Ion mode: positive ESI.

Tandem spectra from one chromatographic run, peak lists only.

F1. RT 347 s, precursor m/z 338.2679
95.0856  21
99.0396  31
113.0704  60
113.0951  24
130.0973  36
141.0715  21
155.0817  20
209.1948  26
266.1446  23
282.2814  19
292.2226  20
296.2342  23
301.2012  23
338.2645  100

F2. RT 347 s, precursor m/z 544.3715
89.0614  43
99.0414  17
133.0872  34
221.1160  18
257.0468  18
273.1700  24
302.2005  17
385.1474  19
385.2199  17
403.2570  26
489.3252  20
541.3098  28
542.3616  29
544.3754  100

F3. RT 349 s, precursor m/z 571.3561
133.0838  20
167.1052  21
173.0224  19
271.1347  16
313.2718  38
399.2392  18
553.3342  21
568.3377  16
568.4211  16
568.8728  19
569.3719  42
569.4301  14
569.8398  14
571.3563  100

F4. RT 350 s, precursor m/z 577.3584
89.0591  14
133.0874  24
177.1125  16
199.1241  10
271.1915  11
313.2814  10
543.3898  11
561.3406  10
574.3481  28
574.3985  11
574.8766  24
575.3356  25
575.3849  29
577.3524  100

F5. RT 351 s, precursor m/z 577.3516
87.0448  9
89.0587  18
133.0849  10
135.0823  9
161.1309  9
221.1404  9
227.1668  11
243.1598  12
313.2775  12
574.3516  11
574.8825  11
575.3334  27
575.3701  50
577.3519  100

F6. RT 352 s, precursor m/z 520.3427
104.1079  9
125.0944  8
177.1113  9
184.0718  61
195.1295  8
307.2629  10
329.2328  9
499.3199  9
502.3203  8
517.3139  18
517.3653  24
518.3224  9
518.3854  21
520.3397  100

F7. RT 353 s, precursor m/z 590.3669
89.0607  7
109.1011  5
133.0840  11
177.1107  15
307.2617  33
308.2707  8
317.2094  5
570.3591  8
570.8663  6
587.3549  14
587.3829  12
587.8610  11
588.3803  14
590.3627  100

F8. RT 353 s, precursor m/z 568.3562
89.0595  7
133.0828  6
166.0868  4
177.1139  4
307.2634  47
308.2668  18
309.2823  4
548.8588  3
549.3579  4
565.3294  5
565.8501  6
566.3508  5
566.4627  4
568.3492  100

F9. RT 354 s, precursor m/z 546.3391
89.0591  10
133.0849  4
166.0898  4
177.1085  6
221.1362  8
263.2396  4
307.2626  47
308.2682  6
357.2262  5
527.3406  4
543.3311  14
543.8237  6
544.3322  6
546.3373  100

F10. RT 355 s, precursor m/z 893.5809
89.0595  1
133.0883  1
307.2646  2
308.2652  1
325.3209  1
595.3380  1
779.4719  1
889.6296  6
890.6409  3
891.6323  1
893.5812  100

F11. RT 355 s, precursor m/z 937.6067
89.0577  1
133.0859  1
307.2650  4
308.2686  2
325.3160  1
639.3520  1
823.4890  2
824.5005  1
933.6614  5
934.5431  1
934.6516  2
935.6607  1
937.6070  100

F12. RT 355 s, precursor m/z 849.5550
133.0859  1
307.2622  2
308.2667  2
309.2693  1
325.3205  2
551.3038  1
680.3938  1
735.4435  1
845.5270  1
845.6011  3
846.5375  1
846.6085  2
847.6106  1
849.5542  100

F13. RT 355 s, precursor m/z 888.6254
89.0600  11
133.0848  12
177.1083  5
289.2516  6
307.2626  100
308.2688  17
325.2730  5
325.3231  5
399.2630  4
779.4822  6
884.5224  4
885.5853  5
886.5315  6
888.6273  64

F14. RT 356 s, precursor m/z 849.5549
177.1116  1
184.0707  1
307.2615  1
308.2656  2
325.3226  2
551.3121  1
735.4462  1
810.5657  1
845.5986  4
846.6030  2
847.4891  1
847.5914  1
848.0132  1
849.5541  100

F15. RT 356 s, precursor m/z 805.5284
89.0611  1
133.0819  1
177.1105  1
307.2632  2
308.2668  1
325.3238  1
507.2758  1
579.3035  1
622.3824  1
691.4184  2
692.4293  1
801.5722  2
802.5743  2
805.5283  100

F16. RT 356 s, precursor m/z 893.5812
89.0628  1
133.0891  2
177.1152  1
189.1239  1
307.2635  2
308.2697  3
325.3192  1
779.4752  3
889.6337  3
890.6396  2
891.4571  1
891.6154  1
891.6528  1
893.5806  100

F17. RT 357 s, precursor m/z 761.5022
133.0863  1
265.1651  1
307.2656  2
308.2682  1
325.3185  1
326.3298  1
647.3960  2
757.5457  2
758.4058  1
758.4744  2
758.5596  1
759.4539  2
759.5218  1
761.5024  100

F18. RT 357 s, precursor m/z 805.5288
95.0862  1
307.2632  2
308.2667  3
325.3173  3
326.3311  3
415.1825  2
692.4225  1
801.5778  3
802.4880  1
802.5770  2
803.4706  4
803.5319  1
803.5771  1
805.5284  100

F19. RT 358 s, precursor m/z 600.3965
85.0998  18
89.0596  75
102.0680  18
117.0923  18
133.0853  100
177.1116  71
199.1246  34
221.1367  44
243.1512  49
265.1667  29
589.3807  35
597.3738  32
597.8976  90
598.3995  63

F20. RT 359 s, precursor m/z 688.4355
85.1030  4
89.0613  8
133.0852  16
134.0917  2
177.1130  10
199.1254  4
221.1383  11
227.2003  3
243.1561  5
677.4416  8
685.4310  4
685.9510  33
686.4542  23
688.4298  100

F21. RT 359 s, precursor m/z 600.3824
89.0593  12
133.0868  19
144.0776  3
155.0979  4
177.1116  18
199.1262  6
221.1389  9
243.1520  6
589.3878  5
589.8895  9
597.3674  8
597.8970  17
598.3982  19
600.3761  100

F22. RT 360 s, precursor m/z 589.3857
85.1036  28
89.0609  90
99.1173  29
133.0844  100
166.0896  56
177.1106  48
188.1036  62
210.1200  34
221.1368  40
232.1300  34
254.1485  31
338.2375  30
564.3334  29
587.3945  53

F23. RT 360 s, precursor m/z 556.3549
85.1006  4
89.0594  14
102.0692  4
124.0800  4
133.0864  21
144.0785  4
155.1000  6
177.1124  16
221.1395  8
545.3580  7
553.3419  9
553.8570  12
554.3702  9
556.3518  100

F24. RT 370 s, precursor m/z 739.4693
89.0599  8
113.1325  2
117.0905  3
133.0851  11
155.0947  2
177.1129  9
221.1398  6
232.1303  3
728.4915  4
728.9782  3
736.4429  4
736.9875  30
737.4982  100
739.4636  91

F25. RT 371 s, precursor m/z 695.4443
89.0595  11
133.0854  12
144.0769  3
155.1022  3
177.1121  9
199.1269  3
221.1383  7
265.1635  3
684.4487  3
684.9481  3
692.4316  5
692.9589  36
693.4725  63
695.4373  100

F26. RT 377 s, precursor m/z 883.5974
89.0593  1
177.1137  1
371.3273  1
516.3265  1
879.6453  3
880.6513  1
881.5834  4
881.6503  1
883.5962  100

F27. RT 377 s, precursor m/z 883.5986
133.0860  1
879.6450  2
880.6510  2
881.5827  2
883.5966  100

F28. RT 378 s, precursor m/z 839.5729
184.0739  1
835.6182  2
836.6168  2
837.5485  3
839.5698  100

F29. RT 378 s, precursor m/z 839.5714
835.6137  3
836.5789  1
836.6269  2
837.5568  2
839.5713  100

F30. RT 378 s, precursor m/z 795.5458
89.0602  1
791.5906  2
792.5919  1
793.5267  3
795.5449  100

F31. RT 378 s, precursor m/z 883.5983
89.0612  1
879.6517  2
880.6493  1
881.5700  1
883.5971  100

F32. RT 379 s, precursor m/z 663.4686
89.0611  1
99.1184  1
127.1482  1
133.0865  2
177.1145  1
188.1016  1
254.1419  1
301.2211  1
333.1859  1
472.3017  1
571.3417  1
660.5135  1
661.4518  17
663.4655  100

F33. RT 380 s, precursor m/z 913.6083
89.0603  1
133.0844  1
909.6600  2
910.6526  2
913.6072  100

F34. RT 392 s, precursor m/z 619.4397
540.0030  1
619.4393  100

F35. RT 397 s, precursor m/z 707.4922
704.5411  1
707.4921  100

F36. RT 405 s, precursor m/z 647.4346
85.1035  1
184.0743  1
213.1414  1
255.2267  1
270.3096  2
391.2855  1
419.2264  2
471.3110  1
644.4011  1
644.4569  1
645.3954  2
645.4655  1
645.4856  1
647.4340  100

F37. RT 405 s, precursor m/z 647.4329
95.0845  2
155.1410  2
181.1180  1
256.2334  2
270.3200  2
327.2915  1
642.0076  2
643.9080  2
644.3999  2
644.4444  2
644.4962  3
645.4077  4
645.4652  4
647.4312  100

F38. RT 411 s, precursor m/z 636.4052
89.0604  2
133.0818  3
183.1030  2
184.0746  27
368.3332  3
435.2259  2
451.3161  3
623.4293  3
625.4055  3
633.4537  100
633.9217  11
634.4529  44
634.5592  2
636.4052  47

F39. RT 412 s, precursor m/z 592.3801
89.0614  3
133.0844  6
144.0745  3
164.1031  3
385.2315  3
581.3849  6
588.3874  3
589.4261  81
589.5153  3
589.8698  3
589.9055  8
590.4266  33
590.5146  6
592.3805  100

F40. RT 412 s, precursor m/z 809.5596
133.0884  1
184.0692  1
333.2087  1
805.4929  1
805.5407  1
805.6046  1
806.5056  1
806.6082  1
807.4860  1
809.5604  100

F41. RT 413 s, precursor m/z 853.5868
85.1023  1
145.1019  2
184.0735  3
391.2913  2
395.3701  1
573.3597  2
794.5485  1
849.5077  2
849.5742  2
850.5587  3
850.6256  3
851.4890  2
851.5384  3
853.5861  100

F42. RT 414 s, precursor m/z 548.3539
89.0606  5
133.0847  3
166.0934  2
188.1029  6
298.1689  2
308.2241  2
439.2540  3
537.3624  6
537.8653  3
545.3465  11
545.4024  39
545.8740  8
546.4050  17
548.3536  100

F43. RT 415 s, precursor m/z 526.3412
89.0607  5
133.0860  3
144.0787  2
166.0926  2
177.1135  3
188.1033  2
210.1159  2
417.2374  3
515.3488  5
515.8503  2
523.3330  3
523.8541  4
524.3689  2
526.3405  100

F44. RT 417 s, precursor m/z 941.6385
133.0862  1
937.6895  4
938.6841  2
941.6381  100

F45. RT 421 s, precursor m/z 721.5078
718.5593  1
721.5080  100

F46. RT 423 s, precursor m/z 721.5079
718.5554  1
721.5082  100

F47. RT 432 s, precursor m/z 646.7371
89.0592  7
117.0932  3
133.0836  10
155.0983  3
166.0918  5
177.1135  6
232.1293  7
333.1878  4
639.4109  4
643.4515  5
644.4359  6
644.7242  7
645.0822  20
646.7330  100

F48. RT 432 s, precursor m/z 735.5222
260.2487  1
263.2159  1
287.1637  1
369.2979  12
370.3030  2
390.3098  1
494.7678  1
731.5609  1
732.4968  1
732.5430  1
733.4510  3
733.5305  2
733.9846  1
735.5229  100

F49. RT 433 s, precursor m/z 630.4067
89.0590  41
117.0914  16
133.0845  31
177.1118  38
188.1029  26
210.1160  16
221.1392  14
276.1590  20
344.2573  18
377.2122  14
624.7307  18
625.0629  33
628.4102  95
630.4037  100

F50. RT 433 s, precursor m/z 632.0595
89.0594  7
133.0869  8
144.0760  7
166.0913  4
177.1122  5
188.1065  4
210.1173  4
221.1404  5
232.1299  6
628.4136  4
628.9093  9
629.4152  8
630.4078  20
632.0591  100

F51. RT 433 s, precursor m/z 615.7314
89.0605  59
133.0852  100
144.0772  37
166.0914  42
177.1118  58
188.1040  39
210.1173  27
254.1415  20
377.2126  25
610.4017  22
610.7227  34
612.9200  19
613.4235  28
615.7260  91

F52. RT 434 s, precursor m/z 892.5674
89.0596  4
117.0898  2
133.0882  4
144.0755  4
177.1116  2
283.2613  12
284.2691  2
377.2192  2
889.0411  1
889.5363  2
889.5856  2
890.0843  20
890.5918  18
892.5656  100

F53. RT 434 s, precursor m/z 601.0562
89.0624  34
133.0857  40
144.0773  29
166.0895  21
177.1124  34
188.1039  41
210.1162  28
221.1388  20
232.1308  34
595.3808  20
595.7187  19
599.4036  20
599.4810  20
601.0557  100

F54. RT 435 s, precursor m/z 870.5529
89.0600  2
133.0871  2
166.0909  2
177.1136  2
283.2642  6
424.3568  1
446.3369  7
447.3390  2
860.0604  2
867.5376  2
867.5986  3
868.0722  19
868.5779  20
870.5527  100

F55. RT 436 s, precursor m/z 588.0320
89.0605  11
117.0920  6
133.0857  7
177.1090  7
188.1043  10
254.1388  6
581.0362  11
584.8820  12
585.3904  13
585.4284  7
586.0295  7
586.3823  12
586.4335  7
588.0310  100

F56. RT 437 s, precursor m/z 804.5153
89.0605  3
133.0866  4
177.1116  2
184.0719  1
221.1363  2
283.2641  6
284.2657  1
785.5627  1
793.5264  1
794.0270  1
794.5308  1
802.0356  24
802.5376  27
804.5135  100

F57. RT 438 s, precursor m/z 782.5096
87.0450  1
89.0596  5
133.0868  5
177.1122  4
221.1389  2
265.1651  1
283.2631  8
284.2662  2
771.5135  2
779.4934  2
779.5383  2
780.0206  19
780.5249  20
782.5004  100

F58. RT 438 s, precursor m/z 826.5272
89.0607  5
133.0865  4
177.1145  3
184.0729  2
265.1672  2
283.2631  3
782.9987  1
793.5173  3
794.0222  2
794.5344  2
823.5745  17
824.0497  21
824.5528  17
826.5274  100

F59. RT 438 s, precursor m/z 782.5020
89.0599  3
133.0865  2
177.1131  3
199.1267  1
221.1402  1
265.1643  1
283.2625  3
771.5119  2
772.0114  1
779.4999  2
779.5446  3
780.0217  24
780.5240  24
782.4999  100

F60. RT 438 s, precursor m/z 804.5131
87.0438  1
89.0590  3
131.0799  2
133.0891  2
144.0773  2
177.1138  3
184.0742  4
283.2618  10
284.2653  2
772.0069  2
794.0294  1
802.0346  18
802.5388  17
804.5126  100

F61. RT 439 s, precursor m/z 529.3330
85.1018  3
89.0602  10
133.0868  14
166.0895  3
177.1124  6
188.1037  5
221.1384  4
232.1284  3
235.7889  3
309.2806  3
377.2199  3
527.3234  7
527.6617  5
529.3309  100

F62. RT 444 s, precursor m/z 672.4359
89.0596  3
133.0852  3
155.0995  1
177.1116  3
221.1381  2
243.1529  1
283.2629  1
661.4409  3
661.9462  1
662.4445  2
669.4252  1
669.9557  16
670.4582  11
672.4348  100

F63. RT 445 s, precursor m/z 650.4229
89.0596  3
133.0849  4
166.0906  1
177.1129  3
221.1387  1
232.1281  1
527.3052  1
639.4357  3
639.9322  2
647.4168  1
647.4724  2
647.9422  13
648.4448  10
650.4208  100

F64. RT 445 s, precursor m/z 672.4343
89.0603  4
133.0859  3
232.1267  2
254.1432  1
283.2627  2
313.3088  2
344.2527  2
639.4292  2
639.9363  2
661.4461  4
661.9404  2
669.9556  15
670.4583  11
672.4340  100

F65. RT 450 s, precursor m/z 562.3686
89.0597  2
133.0849  2
144.0774  1
166.0901  2
177.1126  2
188.1019  2
210.1171  1
232.1292  2
439.2601  1
551.3792  3
551.8810  3
559.8887  4
560.3919  4
562.3685  100

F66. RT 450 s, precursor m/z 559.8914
85.1001  23
89.0591  67
133.0853  54
166.0893  28
177.1124  38
188.1042  27
210.1171  29
232.1293  40
344.2563  25
417.2367  23
439.2524  52
551.3770  71
551.8816  61
559.8890  100

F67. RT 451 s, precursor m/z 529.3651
89.0594  100
133.0864  52
166.0892  46
177.1142  20
188.1023  20
210.1160  27
232.1322  37
254.1406  17
525.2853  16
526.3255  20
526.3760  36
526.8295  18
527.3812  29
529.3649  30

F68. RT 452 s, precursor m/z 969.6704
965.7222  2
966.7205  1
969.6693  100

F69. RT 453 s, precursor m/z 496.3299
89.0589  2
133.0871  2
144.0768  2
166.0907  2
177.1124  2
188.1020  2
232.1307  1
373.2131  3
485.3389  3
485.8418  2
486.3413  1
493.3257  1
493.8512  1
496.3296  100

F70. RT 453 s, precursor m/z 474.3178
89.0609  5
124.0808  2
133.0865  7
146.0945  3
177.1138  3
221.1368  2
232.1301  1
309.2755  3
351.2047  2
427.3603  1
463.3300  2
471.3509  3
471.8328  1
474.3169  100

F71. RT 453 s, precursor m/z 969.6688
89.0598  1
133.0853  1
523.3582  1
948.7106  1
965.6415  1
965.7140  4
966.7166  2
967.6824  1
969.6696  100

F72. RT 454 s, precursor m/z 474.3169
89.0589  4
124.0804  1
133.0845  4
144.0794  2
155.0971  2
166.0883  1
177.1145  2
221.1391  1
232.1281  1
351.2007  3
351.7034  1
463.3236  2
471.3423  1
474.3168  100

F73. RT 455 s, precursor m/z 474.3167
85.1026  2
89.0588  5
133.0831  2
166.0930  4
177.1152  2
178.1276  3
188.1036  2
221.1640  3
232.1357  2
351.1683  2
351.2013  4
426.3693  2
472.4034  2
474.3168  100

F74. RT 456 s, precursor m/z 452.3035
89.0608  4
161.1287  1
177.1146  2
239.1142  1
261.1514  1
282.2773  4
285.1537  1
306.2910  2
329.1839  1
343.1291  2
435.3289  2
437.2401  2
450.2888  2
452.3052  100

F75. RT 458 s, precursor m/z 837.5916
177.1138  1
184.0765  1
227.1259  1
381.3092  1
391.2943  1
816.6238  1
833.5579  1
833.6403  1
834.6480  1
835.5352  1
835.5941  1
837.5913  100

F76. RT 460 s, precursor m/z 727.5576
89.0593  47
90.0624  14
117.0918  17
133.0852  71
166.0904  15
177.1104  49
188.1053  13
226.2609  13
265.1619  19
309.1872  13
357.3381  29
723.4861  13
724.4677  35
727.5614  100

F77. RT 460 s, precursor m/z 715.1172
89.0606  6
133.0878  6
144.0800  4
177.1119  6
279.8230  3
377.2087  3
707.7867  3
711.4868  3
712.1512  3
712.4671  3
712.4990  3
713.1315  21
713.4607  22
715.1132  100

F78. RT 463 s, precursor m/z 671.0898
89.0613  5
133.0865  5
166.0910  3
177.1110  3
188.1020  3
210.1179  2
265.1652  3
279.8224  2
663.7628  3
664.0934  2
668.4567  3
669.1012  12
669.4365  21
671.0887  100

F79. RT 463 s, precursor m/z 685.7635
89.0597  9
133.0867  7
144.0720  2
166.0902  4
177.1147  3
188.1020  3
232.1289  4
309.1844  3
377.2150  3
678.1135  3
683.5282  4
683.7725  26
684.1117  15
685.7628  100

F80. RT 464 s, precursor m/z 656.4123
85.1000  2
89.0597  6
117.0897  3
133.0851  5
166.0911  2
177.1110  3
188.1007  3
210.1137  2
276.1555  2
648.7493  3
649.0833  3
654.4261  19
654.7624  19
656.4108  100

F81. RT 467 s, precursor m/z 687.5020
684.4911  1
685.4227  1
685.4887  1
685.7648  1
687.5017  100

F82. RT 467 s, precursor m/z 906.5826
89.0593  1
133.0871  3
166.0873  1
177.1136  2
221.1396  1
311.2953  2
312.3028  1
377.2065  1
874.0773  2
902.6266  1
903.5882  1
904.1057  11
904.6022  13
906.5815  100

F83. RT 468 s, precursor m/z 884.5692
89.0601  2
133.0875  2
177.1137  1
221.1356  1
852.0704  1
873.5825  1
874.0669  1
874.5737  1
880.6004  7
881.5449  1
881.6093  4
882.0892  15
882.5914  16
884.5681  100

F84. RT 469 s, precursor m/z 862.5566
89.0598  1
133.0839  2
166.0903  1
177.1127  1
221.1381  1
265.1645  1
311.2956  1
312.2968  1
829.5566  1
830.0486  1
852.0686  1
860.0784  14
860.5790  15
862.5554  100

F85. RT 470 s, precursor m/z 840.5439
89.0602  2
133.0856  3
177.1123  2
199.1245  1
221.1388  1
265.1641  1
808.0411  1
829.5496  1
830.0490  1
836.5795  9
837.5847  4
838.0636  18
838.5668  20
840.5417  100

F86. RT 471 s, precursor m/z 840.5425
89.0596  1
133.0861  2
177.1114  2
807.5334  2
808.0356  1
808.5468  1
830.0532  1
836.5789  52
837.5822  24
838.0676  16
838.5698  19
840.5422  100

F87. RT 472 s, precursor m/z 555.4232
89.0596  1
113.0722  1
130.0978  1
133.0860  2
396.3583  3
397.3612  1
553.3503  42
553.6835  38
555.4233  100

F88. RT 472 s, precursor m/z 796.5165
89.0596  1
133.0853  2
177.1116  1
221.1374  1
763.5148  1
764.0130  1
785.5290  1
786.0267  1
786.5284  1
792.5528  31
793.5559  16
794.0381  19
794.5416  21
796.5164  100

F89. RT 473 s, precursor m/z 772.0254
89.0604  19
133.0859  22
177.1125  14
199.1256  6
221.1373  7
311.2947  42
312.3039  7
741.4978  9
742.0031  12
742.5029  7
763.5123  9
769.5604  12
770.0484  12
772.0252  100

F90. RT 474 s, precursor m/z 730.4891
87.0433  11
89.0599  50
133.0865  41
177.1123  36
199.1267  19
221.1381  31
243.1518  21
265.1653  13
311.2943  12
312.2954  10
719.4872  14
719.9879  12
727.9987  93
728.4993  100

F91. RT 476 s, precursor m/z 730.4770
89.0596  3
133.0852  2
177.1131  3
221.1382  1
254.1445  1
697.4702  2
697.9731  2
698.4789  1
719.4832  1
719.9849  1
720.4855  1
727.9993  14
728.4999  13
730.4763  100
